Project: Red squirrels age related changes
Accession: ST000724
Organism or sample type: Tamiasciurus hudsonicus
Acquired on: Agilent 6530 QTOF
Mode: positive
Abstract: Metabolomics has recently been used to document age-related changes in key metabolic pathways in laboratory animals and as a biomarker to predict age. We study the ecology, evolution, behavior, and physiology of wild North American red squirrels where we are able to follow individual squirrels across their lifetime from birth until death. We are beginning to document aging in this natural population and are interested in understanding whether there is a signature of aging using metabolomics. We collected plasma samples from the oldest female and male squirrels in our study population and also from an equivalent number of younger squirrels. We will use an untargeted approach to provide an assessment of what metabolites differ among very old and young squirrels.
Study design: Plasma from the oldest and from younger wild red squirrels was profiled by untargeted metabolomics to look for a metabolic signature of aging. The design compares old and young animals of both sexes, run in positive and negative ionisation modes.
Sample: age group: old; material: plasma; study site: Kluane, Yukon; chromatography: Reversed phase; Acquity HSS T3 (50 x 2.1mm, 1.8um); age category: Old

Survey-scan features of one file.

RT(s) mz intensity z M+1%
1252 446.348 1.3e4 1 30
1252 194.095 5.5e3 - -
1252 251.175 3.6e3 - -
1253 601.292 1.1e4 1 34
1253 605.416 9.7e3 1 37
1253 313.145 1.0e4 1 23
1253 299.258 8.5e3 1 23
1253 355.217 6.5e3 - -
1253 198.625 6.3e3 2 32
1253 91.054 3.6e3 - -
1253 389.230 3.3e3 1 36
1255 378.209 4.0e3 - -
1256 463.271 1.4e4 1 31
1256 517.280 5.1e3 1 36
1258 205.087 1.5e4 1 16
1258 413.217 5.8e3 - -
1258 149.023 1.2e4 - -
1258 469.294 5.7e3 1 34
1258 387.216 5.5e3 - -
1258 579.297 5.0e3 1 36
1259 447.312 1.2e4 1 33
1260 257.212 3.4e3 - -
1261 381.243 3.4e3 - -
1261 293.211 1.3e4 - -
1261 275.202 4.1e3 - -
1262 338.240 3.7e3 - -
1262 297.241 3.5e3 - -
1262 337.230 1.7e4 - -
1263 323.214 1.0e4 1 30
1264 319.227 7.9e3 - -
1264 555.304 3.4e3 1 39
1264 359.227 5.5e3 - -
1264 515.370 4.1e3 - -
1265 305.246 1.1e4 1 26
1265 558.318 4.7e3 - -
1265 501.319 3.2e3 1 38
1266 197.190 5.0e3 - -
1266 287.235 3.6e3 - -
1267 403.245 5.8e3 - -
1267 140.993 4.4e3 - -
1267 347.224 1.1e4 1 26
1267 378.241 5.8e3 - -
1267 381.261 3.9e3 - -
1268 391.246 1.8e4 1 26
1268 302.304 4.6e3 1 24
1268 316.200 3.5e3 - -
1269 393.261 1.5e4 1 27
1269 351.250 5.9e3 - -
1269 409.257 5.1e3 1 30
1269 313.225 3.4e3 - -
1269 289.179 7.9e3 1 22
1269 318.218 6.4e3 - -
1270 277.216 2.0e4 1 19
1270 259.206 3.9e3 - -
1270 337.236 1.3e4 1 21
1270 309.209 4.3e3 - -
1271 361.237 8.9e3 - -
1271 334.208 6.1e3 - -
1271 401.234 5.4e3 1 26
1272 595.420 7.7e3 1 34
1272 405.238 5.1e3 - -
1273 445.257 7.2e3 - -
1273 448.342 6.9e3 - -
1273 659.428 5.9e3 1 52
1274 359.222 1.2e4 1 23
1274 417.261 1.1e4 1 36
1274 303.228 6.9e3 1 20
1274 341.212 6.0e3 - -
1274 363.247 3.7e3 - -
1274 325.220 3.5e3 - -
1274 275.167 1.7e4 1 17
1274 253.213 1.1e4 1 18
1274 345.208 1.0e4 - -
1274 311.221 5.6e3 - -
1274 271.227 4.4e3 - -
1275 433.328 4.4e3 - -
1275 455.308 3.7e3 - -
1276 391.247 1.3e4 1 25
1276 193.158 9.1e3 1 16
1276 378.259 7.5e3 - -
1276 562.350 6.1e3 1 32
1276 346.138 4.8e3 - -
1276 482.310 4.2e3 1 42
1277 617.368 4.5e3 1 38
1277 507.365 4.1e3 - -
1277 243.196 2.0e4 1 18
1277 540.366 9.2e3 1 34
1277 198.622 4.1e3 2 30
1277 225.185 4.1e3 - -
1277 165.163 3.9e3 - -
1277 291.196 3.8e3 1 24
1277 161.588 3.3e3 - -
1278 315.195 1.8e4 1 21
1278 673.465 1.1e4 1 46
1278 299.257 9.7e3 - -
1278 283.229 9.3e3 1 23
1278 380.278 4.0e3 - -
1278 178.113 3.7e3 - -
1278 269.212 1.6e4 1 18
1278 424.342 1.2e4 - -
1278 287.234 5.9e3 1 24
1278 355.220 5.9e3 - -
1279 289.249 6.8e3 1 25
1279 409.258 5.8e3 1 24
1279 411.305 5.8e3 - -
1279 259.206 4.9e3 - -
1280 275.165 1.3e4 - -
1280 402.356 5.8e3 1 29
1281 325.237 1.4e4 - -
1281 348.227 9.2e3 - -
1281 371.325 7.4e3 - -
1281 311.128 5.4e3 - -
1281 413.266 4.5e3 - -
1281 480.310 4.1e3 1 37
1281 326.245 3.3e3 - -
1282 353.239 5.8e3 - -
1282 271.228 3.4e3 - -
1282 372.347 1.6e4 1 28
1283 427.283 8.1e3 1 30
1283 405.288 3.8e3 - -
1283 429.274 4.1e3 - -
1283 223.133 3.9e3 - -
1283 321.235 3.6e3 - -
1284 492.310 1.1e4 1 31
1284 516.310 3.4e3 1 40
1285 468.307 1.6e4 - -
1285 365.232 9.8e3 - -
1285 363.244 4.0e3 1 29
1285 514.294 3.3e3 - -
1285 315.196 1.3e4 1 19
1285 490.289 4.4e3 - -
1286 538.348 3.7e3 - -
1287 116.986 6.3e3 - -
1287 395.276 5.5e3 - -
1287 253.216 5.4e3 - -
1287 271.225 4.4e3 1 24
1287 217.159 3.8e3 - -
1288 359.224 6.8e3 - -
1288 321.238 6.6e3 - -
1288 379.247 4.9e3 - -
1288 297.243 2.3e4 1 21
1288 247.227 8.6e3 - -
1288 370.295 7.8e3 - -
1288 305.224 3.8e3 - -
1289 405.263 5.7e3 - -
1289 345.206 2.0e4 1 24
1290 450.358 7.3e3 - -
1290 343.132 1.2e4 1 20
1290 172.115 8.9e3 1 13
1290 365.231 4.9e3 - -
1291 289.178 1.8e4 1 17
1291 249.185 1.0e4 1 11
1291 421.235 1.2e4 1 24
1291 399.251 5.8e3 - -
1291 225.185 5.4e3 - -
1292 408.310 7.4e3 1 40
1292 323.213 6.3e3 - -
1292 255.230 1.6e4 1 20
1293 471.378 1.4e4 1 31
1293 427.283 1.3e4 1 28
1293 405.291 6.7e3 - -
1293 364.247 4.2e3 - -
1293 315.199 4.2e3 - -
1293 459.274 3.5e3 1 27
1293 398.362 1.6e4 1 30
1293 777.403 1.4e4 1 44
1293 633.411 9.7e3 1 44
1293 182.095 3.7e3 - -
1294 299.201 1.5e4 - -
1294 561.378 8.3e3 1 47
1294 655.396 5.4e3 1 48
1294 293.210 2.3e4 - -
1294 663.422 8.8e3 1 52
1294 393.260 6.3e3 - -
1294 253.213 5.9e3 1 17
1294 344.279 4.5e3 - -
1294 303.231 4.4e3 - -
1294 227.167 4.0e3 - -
1294 300.208 3.3e3 - -
1295 291.245 6.5e3 1 20
1295 187.134 3.3e3 - -
1295 309.240 1.0e4 1 26
1295 307.227 1.0e4 - -
1295 671.451 6.2e3 - -
1295 635.426 4.6e3 1 45
1295 375.245 3.8e3 - -
1295 183.104 3.5e3 - -
1296 641.441 1.5e4 1 38
1296 502.292 8.8e3 1 36
1296 379.242 4.5e3 - -
1296 571.418 4.4e3 1 37
1296 593.399 4.3e3 1 39
1296 447.277 3.3e3 - -
1296 361.236 1.8e4 1 26
1296 321.237 1.1e4 - -
1296 395.274 4.3e3 - -
1296 577.403 4.1e3 1 47
1296 259.634 3.5e3 - -
1297 322.270 1.4e4 - -
1297 611.428 1.3e4 1 42
1297 363.248 9.3e3 - -
1297 333.180 7.5e3 - -
1297 187.604 7.4e3 - -
1297 282.279 7.2e3 - -
1297 331.226 4.5e3 - -
1297 300.289 3.7e3 - -
1297 351.247 9.2e3 - -
1297 429.268 3.6e3 - -
1298 405.263 6.0e3 - -
1298 579.424 1.9e4 1 37
1298 539.431 1.1e4 1 41
1298 401.281 3.5e3 - -
1299 285.222 1.5e4 1 24
1299 305.240 4.5e3 - -
1299 637.443 4.0e3 - -
1299 364.277 3.6e3 - -
1299 368.350 3.5e3 - -
1299 253.632 1.7e4 2 27
1299 304.240 9.2e3 - -
1299 140.961 3.4e3 - -
1300 304.239 9.2e3 - -
1300 335.273 8.4e3 - -
1300 639.455 3.5e3 1 45
1300 366.296 3.4e3 - -
1300 443.252 1.2e4 1 33
1300 289.180 1.2e4 - -
1300 503.333 5.4e3 1 38
1300 281.241 4.4e3 - -
1300 269.225 4.4e3 1 21
1301 249.185 4.6e3 - -
1301 445.316 4.2e3 - -
1301 323.238 4.0e3 1 33
1301 359.237 4.0e3 - -
1302 373.237 2.3e4 1 28
1302 255.231 4.8e3 - -
1302 414.357 4.2e3 - -
1302 199.169 3.4e3 - -
1302 397.238 7.2e3 1 25
1302 435.269 3.6e3 - -
1302 619.431 3.4e3 - -
1303 351.187 1.4e4 - -
1303 313.238 1.2e4 1 22
1303 309.240 7.4e3 - -
1303 330.265 4.8e3 - -
1303 287.626 4.1e3 2 36
1303 327.243 3.9e3 - -
1303 598.269 3.5e3 - -
1303 367.159 3.2e3 - -
1303 237.186 9.8e3 1 21
1303 337.232 7.6e3 - -
1303 434.754 7.0e3 1 20
1303 379.299 5.4e3 - -
1303 396.330 4.9e3 - -
1303 537.300 4.1e3 2 74
1303 868.499 3.6e3 1 46
1303 277.620 3.6e3 - -
1303 874.516 3.5e3 - -
1303 598.265 3.3e3 - -
1303 361.249 3.2e3 - -
1304 516.307 2.3e4 - -
1304 232.170 1.9e4 1 22
1304 266.640 5.2e3 - -
1304 703.343 4.6e3 - -
1305 370.135 5.1e3 - -
1305 443.266 3.9e3 - -
1305 257.617 3.6e3 - -
1305 239.166 1.1e4 1 16
1305 425.233 9.1e3 1 34
1305 389.302 8.9e3 - -
1305 371.293 8.0e3 - -
1305 498.261 6.9e3 - -
1305 261.150 6.4e3 - -
1305 452.372 5.8e3 - -
1305 489.326 3.5e3 - -
1305 225.184 3.5e3 - -
1306 440.361 7.8e3 - -
1306 371.217 5.5e3 - -
1306 423.328 4.9e3 - -
1307 249.183 3.3e3 - -
1307 111.117 2.2e4 1 9
1307 311.216 8.1e3 - -
1307 145.955 7.4e3 - -
1307 168.098 5.6e3 2 25
1307 595.414 4.6e3 1 32
1307 537.414 4.4e3 1 31
1307 342.300 3.7e3 - -
1307 332.276 3.2e3 - -
1308 143.960 1.9e4 - -
1308 184.986 1.6e4 1 9
1308 287.226 1.3e4 1 20
1308 304.248 9.6e3 - -
1308 427.282 9.0e3 1 36
1308 577.405 8.8e3 1 39
1308 99.969 6.2e3 - -
1308 305.242 6.0e3 1 26
1308 140.994 6.0e3 - -
1308 353.168 4.0e3 - -
1308 188.611 3.7e3 - -
1308 449.290 4.9e3 - -
1308 312.362 3.4e3 - -
1309 357.278 1.7e4 - -
1309 415.284 1.5e4 - -
1309 484.383 7.6e3 - -
1309 315.230 4.7e3 - -
1309 331.225 3.9e3 - -
1309 293.211 1.4e4 1 20
1309 369.383 8.4e3 1 31
1309 407.285 3.3e3 - -
1310 579.422 1.2e4 1 39
1310 303.233 1.1e4 - -
1310 641.470 5.5e3 - -
1310 402.238 5.3e3 - -
1310 557.438 5.1e3 1 39
1310 430.387 4.6e3 - -
1310 639.453 4.4e3 - -
1310 431.277 3.7e3 - -
1310 581.438 2.2e4 1 35
1310 564.307 2.1e4 1 29
1310 361.235 1.9e4 1 28
1310 559.456 1.7e4 1 42
1310 239.133 1.6e4 1 13
1310 299.258 1.3e4 1 21
1310 263.236 1.2e4 - -
1310 327.153 1.1e4 1 26
1310 307.227 1.1e4 1 21
1310 296.131 9.2e3 - -
1310 439.308 8.8e3 - -
1310 298.133 8.7e3 - -
1310 285.138 8.0e3 - -
1310 355.185 6.9e3 - -
1310 290.640 5.1e3 - -
1310 140.583 4.3e3 - -
1310 597.400 4.1e3 - -
1310 474.263 3.7e3 - -
1311 506.324 1.8e4 1 36
1311 533.366 1.6e4 - -
1311 325.234 9.4e3 1 24
1311 528.306 9.0e3 1 49
1311 528.404 6.0e3 1 40
1311 534.362 5.7e3 - -
1311 493.314 5.1e3 - -
1311 592.250 4.3e3 - -
1311 427.764 1.4e4 - -
1311 400.378 8.1e3 - -
1311 598.266 7.3e3 1 40
1311 426.756 5.0e3 - -
1311 104.108 4.7e3 - -
1311 608.294 4.5e3 - -
1311 512.339 4.5e3 - -
1311 756.446 3.7e3 1 46
1311 549.299 3.6e3 2 64
1311 428.760 3.2e3 - -
1312 459.746 8.0e3 1 27
1312 902.520 7.6e3 1 46
1312 556.281 7.2e3 1 53
1312 602.278 5.9e3 1 45
1312 897.570 4.0e3 - -
1312 546.285 2.2e4 2 57
1312 287.626 1.6e4 2 30
1312 545.284 1.5e4 2 49
1312 798.963 1.2e4 2 92
1312 286.626 1.1e4 2 34
1312 804.940 8.8e3 2 76
1312 288.624 7.7e3 1 19
1312 544.782 6.4e3 - -
1312 803.940 6.2e3 2 70
1312 504.306 6.1e3 - -
1312 286.125 5.5e3 - -
1312 500.305 4.7e3 - -
1312 280.636 3.7e3 - -
1312 277.621 3.3e3 - -
1313 577.394 9.7e3 1 36
1313 803.438 3.3e3 - -
1313 431.316 6.0e3 - -
1314 993.589 1.6e4 1 58
1314 525.799 1.1e4 - -
1314 783.952 7.1e3 2 77
1314 996.563 3.3e3 - -
1314 987.630 7.2e3 - -
1314 969.590 5.0e3 1 60
1315 940.496 7.7e3 - -
1315 894.515 5.7e3 1 49
1315 796.392 1.4e4 - -
1315 813.355 1.3e4 1 43
1315 916.501 5.8e3 1 58
1315 776.416 5.8e3 1 65
1315 645.385 4.8e3 - -
1315 733.416 4.1e3 1 60
1315 910.494 4.0e3 1 59
1315 898.524 3.6e3 1 55
1315 934.487 3.3e3 1 82
1316 801.402 1.3e4 1 39
1316 811.358 7.8e3 1 44
1316 382.279 5.7e3 - -
1316 817.360 4.2e3 - -
1316 410.314 3.8e3 - -
1316 823.388 4.1e3 - -
1317 343.225 1.5e4 1 28
1317 281.247 9.2e3 - -
1318 431.315 1.8e4 1 31
